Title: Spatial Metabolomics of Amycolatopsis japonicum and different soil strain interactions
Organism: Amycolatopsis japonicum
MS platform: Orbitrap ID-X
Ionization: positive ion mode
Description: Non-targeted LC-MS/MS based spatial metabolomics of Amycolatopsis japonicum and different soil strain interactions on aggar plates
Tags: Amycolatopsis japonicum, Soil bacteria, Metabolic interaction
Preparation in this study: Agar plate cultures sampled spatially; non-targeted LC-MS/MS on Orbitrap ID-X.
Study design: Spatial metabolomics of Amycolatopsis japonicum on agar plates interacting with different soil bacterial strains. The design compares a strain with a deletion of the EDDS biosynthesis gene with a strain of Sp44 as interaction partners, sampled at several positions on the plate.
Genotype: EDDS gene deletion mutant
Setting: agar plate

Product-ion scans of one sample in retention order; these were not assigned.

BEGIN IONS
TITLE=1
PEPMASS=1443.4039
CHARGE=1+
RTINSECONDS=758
149.0448 30
285.0103 59
299.0623 48
355.0701 100
356.0708 60
357.0683 66
359.0285 47
360.0291 28
361.0262 32
429.0899 31
END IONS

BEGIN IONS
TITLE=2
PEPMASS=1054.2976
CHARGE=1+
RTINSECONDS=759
149.0446 37
221.0844 51
225.0429 29
239.0947 40
281.0512 37
285.0099 24
299.0618 74
355.0690 100
359.0275 45
429.0880 29
END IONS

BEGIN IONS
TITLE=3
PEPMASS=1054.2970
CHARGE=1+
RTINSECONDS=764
149.0448 50
221.0845 57
225.0430 39
239.0948 46
281.0514 40
299.0619 84
300.0624 33
355.0691 100
356.0697 52
359.0276 44
END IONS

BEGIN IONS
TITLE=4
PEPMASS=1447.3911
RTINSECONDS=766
149.0445 32
285.0102 46
299.0624 48
300.0634 33
355.0698 100
356.0706 81
357.0681 79
359.0285 56
361.0264 39
431.0872 32
END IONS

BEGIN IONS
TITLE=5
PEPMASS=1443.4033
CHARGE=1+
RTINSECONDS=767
149.0442 26
281.0511 26
285.0098 49
299.0617 56
355.0693 100
356.0699 38
357.0671 22
359.0279 58
371.1009 23
429.0888 33
END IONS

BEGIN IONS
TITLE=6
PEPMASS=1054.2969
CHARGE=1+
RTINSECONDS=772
149.0447 50
221.0844 58
225.0429 36
239.0947 44
281.0512 39
285.0097 28
299.0618 77
355.0690 100
356.0699 52
359.0276 44
END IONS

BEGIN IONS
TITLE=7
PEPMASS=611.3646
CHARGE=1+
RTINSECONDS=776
282.2820 4
283.2847 6
310.3153 4
311.3176 4
387.1179 14
443.1811 42
499.2439 100
555.3067 28
566.5768 4
611.3707 7
END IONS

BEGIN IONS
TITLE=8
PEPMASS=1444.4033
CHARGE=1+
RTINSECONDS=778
149.0444 27
281.0511 22
285.0096 51
299.0617 51
341.0171 21
355.0690 100
356.0697 38
357.0674 22
359.0275 57
429.0879 33
END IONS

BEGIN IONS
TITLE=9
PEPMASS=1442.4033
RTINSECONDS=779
149.0449 21
225.0432 16
281.0514 23
285.0100 48
299.0622 47
341.0181 21
355.0694 100
359.0279 59
371.1008 24
429.0881 33
END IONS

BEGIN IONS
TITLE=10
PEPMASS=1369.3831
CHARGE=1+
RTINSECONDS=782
149.0448 28
281.0517 21
285.0107 55
299.0626 51
341.0193 24
355.0704 100
356.0708 41
359.0291 63
429.0903 37
430.0897 21
END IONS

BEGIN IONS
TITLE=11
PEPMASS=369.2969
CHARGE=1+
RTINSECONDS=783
64.9776 5
86.8975 5
254.2281 5
369.2985 100
END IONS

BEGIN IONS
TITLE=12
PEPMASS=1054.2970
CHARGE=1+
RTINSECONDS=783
149.0447 40
221.0845 50
225.0429 32
239.0947 37
281.0513 37
285.0099 25
299.0617 77
355.0690 100
359.0276 43
429.0880 29
END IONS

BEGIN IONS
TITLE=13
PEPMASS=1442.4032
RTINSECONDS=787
149.0445 22
268.9780 19
281.0513 23
285.0100 50
299.0620 45
341.0176 20
355.0696 100
359.0283 56
371.1009 21
429.0888 30
END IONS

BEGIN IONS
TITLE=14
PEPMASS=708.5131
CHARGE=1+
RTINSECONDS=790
383.1501 8
439.2142 35
495.1530 3
495.1899 5
495.2780 100
551.3420 64
607.4063 52
663.4698 44
END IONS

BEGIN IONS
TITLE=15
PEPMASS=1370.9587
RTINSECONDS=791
355.0687 4
383.1403 5
439.2029 20
495.2657 77
551.3284 57
607.3912 59
663.4532 100
708.5117 16
END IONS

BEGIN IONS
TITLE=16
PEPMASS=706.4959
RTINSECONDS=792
383.1472 9
439.2108 33
495.1882 3
495.2739 100
551.3380 57
607.4011 44
663.4646 31
END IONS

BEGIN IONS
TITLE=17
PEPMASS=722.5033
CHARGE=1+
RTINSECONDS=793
89.0608 100
133.0878 62
177.1152 16
239.1514 7
327.2066 78
397.2816 54
398.2849 52
439.2101 6
495.2746 14
551.3381 9
END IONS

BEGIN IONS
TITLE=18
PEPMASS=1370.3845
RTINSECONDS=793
285.0122 45
299.0644 41
355.0724 88
356.0733 39
359.0310 53
429.0920 25
495.2702 100
551.3337 65
607.3971 66
663.4586 100
END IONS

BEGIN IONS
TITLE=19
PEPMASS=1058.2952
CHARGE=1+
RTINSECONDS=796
149.0448 76
221.0848 73
225.0433 55
239.0953 57
281.0518 49
299.0623 95
301.0607 62
355.0702 100
356.0708 72
357.0684 95
END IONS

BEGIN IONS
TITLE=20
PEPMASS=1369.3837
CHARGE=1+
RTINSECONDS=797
149.0449 23
281.0523 25
285.0102 44
299.0625 54
341.0184 26
355.0702 100
356.0709 39
359.0289 57
371.1011 23
429.0896 31
END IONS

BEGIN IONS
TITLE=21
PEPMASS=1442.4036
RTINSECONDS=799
149.0447 19
268.9778 15
281.0513 25
285.0100 44
299.0620 42
341.0173 19
355.0693 100
359.0278 55
371.1008 20
429.0878 39
END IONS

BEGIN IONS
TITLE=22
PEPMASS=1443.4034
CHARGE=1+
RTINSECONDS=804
149.0443 25
281.0510 23
285.0096 51
299.0616 46
355.0691 100
356.0701 36
357.0678 20
359.0277 58
371.1008 20
429.0883 34
END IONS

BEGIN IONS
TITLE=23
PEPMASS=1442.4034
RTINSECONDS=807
149.0448 17
268.9785 16
281.0516 21
285.0099 46
299.0618 43
341.0179 20
355.0690 100
359.0277 51
371.0999 21
429.0877 32
END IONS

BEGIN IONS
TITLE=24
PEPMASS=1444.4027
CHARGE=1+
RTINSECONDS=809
149.0448 25
281.0516 26
285.0100 46
299.0622 49
355.0695 100
356.0706 47
357.0680 32
359.0284 48
360.0291 25
429.0882 28
END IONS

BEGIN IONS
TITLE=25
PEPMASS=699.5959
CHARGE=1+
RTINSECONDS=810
83.0871 6
85.1027 9
89.0072 5
97.1030 10
104.9936 14
105.0025 100
111.1191 5
357.2905 3
429.3141 16
699.5995 7
END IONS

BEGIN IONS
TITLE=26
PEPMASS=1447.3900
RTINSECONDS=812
149.0444 41
285.0106 62
299.0630 54
300.0636 33
301.0597 37
355.0705 100
356.0706 93
357.0684 76
359.0282 58
361.0257 51
END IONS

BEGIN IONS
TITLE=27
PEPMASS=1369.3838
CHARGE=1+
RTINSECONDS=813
149.0458 25
268.9808 20
281.0540 22
285.0123 55
299.0646 48
355.0724 100
356.0732 27
357.0703 20
359.0315 55
429.0923 28
END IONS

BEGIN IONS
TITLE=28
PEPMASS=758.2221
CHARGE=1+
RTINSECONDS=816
149.0448 48
221.0845 24
281.0513 57
299.0618 100
344.9755 24
355.0697 25
359.0280 53
415.0364 33
429.0880 31
503.1057 23
END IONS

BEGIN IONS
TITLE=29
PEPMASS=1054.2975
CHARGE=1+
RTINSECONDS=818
149.0448 39
221.0846 50
225.0432 31
239.0953 35
281.0517 38
285.0102 26
299.0622 77
355.0699 100
359.0284 42
429.0889 28
END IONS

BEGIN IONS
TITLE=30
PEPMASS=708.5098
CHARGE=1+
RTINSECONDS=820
89.0608 22
133.0878 15
327.2065 9
383.1470 9
439.2113 34
495.2740 100
551.3379 59
607.4014 47
663.4647 39
708.5070 76
END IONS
